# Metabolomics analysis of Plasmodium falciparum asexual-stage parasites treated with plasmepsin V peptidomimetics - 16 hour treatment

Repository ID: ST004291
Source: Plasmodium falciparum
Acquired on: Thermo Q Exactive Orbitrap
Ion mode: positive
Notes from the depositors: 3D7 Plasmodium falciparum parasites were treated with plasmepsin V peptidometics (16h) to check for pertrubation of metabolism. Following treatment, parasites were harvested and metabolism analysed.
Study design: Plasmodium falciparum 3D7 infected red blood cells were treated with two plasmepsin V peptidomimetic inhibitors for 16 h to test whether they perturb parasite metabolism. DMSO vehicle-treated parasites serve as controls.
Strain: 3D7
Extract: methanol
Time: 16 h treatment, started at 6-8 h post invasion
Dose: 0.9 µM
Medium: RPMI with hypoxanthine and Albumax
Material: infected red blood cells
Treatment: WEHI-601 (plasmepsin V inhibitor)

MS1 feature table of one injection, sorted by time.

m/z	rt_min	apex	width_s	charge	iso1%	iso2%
571.659	16.07	3.9e4	7	-	-	-
689.609	16.07	3.8e4	14	-	-	-
522.672	16.09	9.4e4	18	-	-	-
758.571	16.09	6.0e4	11	-	-	-
572.658	16.09	4.4e4	7	-	-	-
911.484	16.09	3.8e4	8	-	-	-
655.618	16.09	3.6e4	13	-	-	-
860.506	16.10	4.7e4	15	-	-	-
639.626	16.10	4.3e4	7	-	-	-
552.681	16.12	5.0e4	8	-	-	-
524.667	16.12	4.7e4	15	-	-	-
447.068	16.13	8.7e4	14	-	-	-
822.543	16.13	5.8e4	20	-	-	-
200.075	16.13	4.2e4	9	-	-	-
788.558	16.15	6.4e4	32	-	-	-
686.609	16.17	7.7e4	24	-	-	-
748.608	16.17	7.1e4	16	-	-	-
424.696	16.17	5.7e4	17	-	-	-
340.180	16.18	6.4e4	10	-	-	-
340.327	16.18	4.8e4	15	-	-	-
724.574	16.18	3.8e4	13	-	-	-
736.586	16.20	3.9e4	8	-	-	-
227.212	16.20	3.7e4	12	-	-	-
586.652	16.21	7.7e4	29	-	-	-
960.460	16.21	4.1e4	13	-	-	-
329.005	16.23	5.3e4	43	-	-	-
186.124	16.23	3.6e4	9	-	-	-
340.190	16.25	4.9e4	7	-	-	-
588.649	16.25	4.4e4	12	-	-	-
687.607	16.25	4.1e4	9	-	-	-
302.899	16.26	3.7e4	8	-	-	-
227.152	16.28	4.2e4	11	-	-	-
652.631	16.28	4.1e4	6	-	-	-
850.546	16.30	6.4e4	26	1	43	-
600.662	16.30	5.1e4	7	-	-	-
440.787	16.30	4.1e4	17	-	-	-
701.612	16.30	3.8e4	17	-	-	-
414.290	16.30	3.6e4	6	-	-	-
814.583	16.31	7.1e4	40	-	-	-
886.518	16.33	5.3e4	10	1	36	108
262.139	16.33	4.3e4	13	-	-	-
951.506	16.34	5.0e4	7	-	-	-
251.628	16.34	4.4e4	9	-	-	-
261.037	16.34	3.9e4	9	-	-	-
234.144	16.34	3.7e4	11	-	-	-
340.326	16.36	3.8e4	4	-	-	-
96.928	16.38	1.0e5	15	-	-	-
512.720	16.38	7.0e4	31	-	-	-
838.610	16.38	4.8e4	15	-	-	-
950.506	16.38	3.8e4	17	-	-	-
750.595	16.41	7.6e4	27	1	54	-
776.612	16.41	5.6e4	28	-	-	-
302.565	16.41	5.0e4	5	-	-	-
290.145	16.41	4.7e4	12	-	-	-
914.537	16.41	4.3e4	34	-	-	-
476.743	16.42	7.4e4	46	-	-	-
130.966	16.42	4.9e4	21	-	-	-
370.753	16.42	4.0e4	20	-	-	-
786.565	16.44	8.0e4	41	-	-	-
714.627	16.44	7.7e4	36	-	-	-
478.741	16.44	3.5e4	17	-	-	-
812.587	16.46	8.1e4	40	-	-	-
752.586	16.46	4.8e4	11	-	-	-
309.058	16.47	1.0e5	14	-	-	-
349.766	16.47	6.8e4	22	-	-	-
342.265	16.47	6.1e4	6	-	-	-
340.315	16.47	4.9e4	18	-	-	-
712.631	16.49	9.1e4	45	-	-	-
612.676	16.49	8.0e4	40	-	-	-
650.633	16.49	7.4e4	26	-	-	-
614.671	16.49	6.6e4	21	-	-	-
632.650	16.49	5.7e4	7	-	-	-
738.654	16.49	4.9e4	32	-	-	-
299.712	16.49	3.6e4	22	-	-	-
638.699	16.51	1.0e5	44	-	-	-
912.544	16.51	4.3e4	15	-	-	-
832.562	16.51	4.0e4	8	-	-	-
840.608	16.51	3.6e4	22	-	-	-
576.700	16.52	4.8e4	14	-	-	-
740.652	16.52	4.2e4	8	-	-	-
852.539	16.52	4.0e4	6	-	-	-
813.585	16.52	3.7e4	8	-	-	-
578.698	16.52	3.5e4	9	-	-	-
538.744	16.54	5.8e4	40	-	-	-
450.719	16.54	5.1e4	33	-	-	-
876.570	16.54	4.5e4	17	-	-	-
462.349	16.55	4.2e4	21	-	-	-
152.055	16.55	3.7e4	10	-	-	-
172.985	16.59	1.4e5	16	-	-	-
678.655	16.59	3.8e4	22	-	-	-
640.697	16.60	6.5e4	34	-	-	-
550.678	16.60	5.8e4	33	-	-	-
908.262	16.60	4.1e4	20	-	-	-
96.928	16.62	8.9e4	22	-	-	-
676.657	16.64	6.6e4	33	-	-	-
870.306	16.64	5.3e4	18	-	-	-
887.332	16.64	4.7e4	12	-	-	-
405.009	16.65	5.8e4	14	-	-	-
291.129	16.65	4.2e4	12	-	-	-
605.018	16.67	7.0e4	15	-	-	-
642.973	16.67	5.3e4	13	-	-	-
595.684	16.67	4.3e4	5	-	-	-
163.075	16.67	4.2e4	22	-	-	-
852.546	16.67	3.6e4	11	-	-	-
584.088	16.68	1.6e5	15	1	18	-
340.328	16.68	8.6e4	13	-	-	-
472.376	16.68	7.4e4	76	-	-	-
340.179	16.68	5.5e4	5	-	-	-
304.161	16.68	5.1e4	12	-	-	-
212.129	16.68	4.9e4	11	-	-	-
613.670	16.72	4.0e4	38	-	-	-
340.718	16.73	3.8e4	5	-	-	-
332.257	16.73	3.8e4	6	-	-	-
424.695	16.77	3.9e4	14	-	-	-
89.071	16.77	3.5e4	7	-	-	-
340.203	16.82	5.8e4	64	-	-	-
227.199	16.82	4.9e4	11	-	-	-
326.280	16.82	4.0e4	6	-	-	-
156.102	16.82	3.6e4	6	-	-	-
112.087	16.83	3.6e4	20	-	-	-
372.544	16.86	1.7e5	17	-	-	-
280.689	16.86	6.0e4	17	-	-	-
216.868	16.86	4.3e4	14	-	-	-
453.410	16.88	5.9e4	9	-	-	-
158.154	16.88	4.8e4	9	-	-	-
744.081	16.90	1.3e5	16	1	30	-
247.166	16.90	4.7e4	29	-	-	-
462.348	16.91	5.1e4	9	-	-	-
337.171	16.93	2.2e5	16	1	16	-
302.565	16.93	6.0e4	28	-	-	-
212.074	16.93	5.0e4	28	-	-	-
312.217	16.93	3.7e4	15	-	-	-
277.103	16.95	4.1e4	10	-	-	-
278.063	16.98	1.3e5	14	-	-	-
340.338	16.98	5.1e4	16	-	-	-
373.045	16.98	4.3e4	22	-	-	-
225.015	17.00	6.0e4	7	-	-	-
434.925	17.00	3.9e4	12	-	-	-
374.904	17.00	3.7e4	10	-	-	-
324.776	17.00	3.5e4	7	-	-	-
261.037	17.01	8.1e4	16	-	-	-
336.949	17.03	1.0e5	15	-	-	-
427.094	17.03	8.2e4	15	-	-	-
472.881	17.03	4.4e4	11	-	-	-
298.993	17.05	1.4e5	14	-	-	-
340.328	17.05	7.2e4	7	-	-	-
327.008	17.05	5.1e4	50	-	-	-
298.813	17.05	4.9e4	26	-	-	-
227.213	17.05	4.5e4	7	-	-	-
452.359	17.05	4.5e4	18	-	-	-
243.026	17.05	4.3e4	4	-	-	-
295.149	17.05	4.1e4	18	-	-	-
453.450	17.05	4.0e4	17	-	-	-
203.052	17.06	6.7e4	17	-	-	-
226.128	17.06	4.4e4	6	-	-	-
332.788	17.06	4.2e4	21	-	-	-
88.076	17.08	4.1e4	8	-	-	-
265.886	17.10	4.1e4	8	-	-	-
160.901	17.11	1.0e5	43	-	-	-
250.843	17.11	5.3e4	42	-	-	-
374.155	17.13	1.1e5	16	-	-	-
340.190	17.13	1.1e5	11	-	-	-
340.315	17.13	5.4e4	11	-	-	-
227.138	17.13	5.3e4	5	-	-	-
453.237	17.13	5.3e4	5	-	-	-
183.065	17.18	4.4e4	12	-	-	-
234.834	17.18	4.2e4	18	-	-	-
194.877	17.20	6.7e4	29	-	-	-
351.250	17.20	3.9e4	6	-	-	-
1032.359	17.25	6.8e4	11	-	-	-
1050.391	17.25	5.3e4	10	-	-	-
116.034	17.25	5.3e4	12	-	-	-
290.098	17.25	4.6e4	15	-	-	-
290.918	17.25	3.8e4	8	-	-	-
159.040	17.26	1.2e5	13	-	-	-
222.109	17.26	7.1e4	15	-	-	-
230.853	17.26	4.4e4	16	-	-	-
196.878	17.28	8.0e4	67	-	-	-
252.962	17.30	1.4e5	13	-	-	-
1033.362	17.30	3.7e4	17	-	-	-
1049.386	17.31	1.0e5	14	-	-	-
194.032	17.31	9.0e4	24	-	-	-
199.033	17.31	5.9e4	10	-	-	-
340.717	17.31	3.9e4	9	-	-	-
218.110	17.33	5.6e4	22	-	-	-
415.992	17.34	6.3e4	10	-	-	-
340.080	17.36	3.5e5	13	-	-	-
260.053	17.36	4.0e4	9	-	-	-
378.036	17.38	2.4e5	12	1	9	7
727.024	17.38	1.5e5	16	-	-	-
244.201	17.38	4.9e4	50	-	-	-
1070.315	17.39	4.1e5	11	1	49	28
209.068	17.39	1.3e5	32	-	-	-
214.100	17.39	9.1e4	28	-	-	-
212.074	17.39	6.3e4	161	-	-	-
729.022	17.39	6.3e4	14	-	-	-
525.197	17.39	6.0e4	5	-	-	-
239.139	17.39	5.4e4	19	-	-	-
212.079	17.39	4.9e4	55	-	-	-
484.276	17.41	1.7e5	16	1	28	-
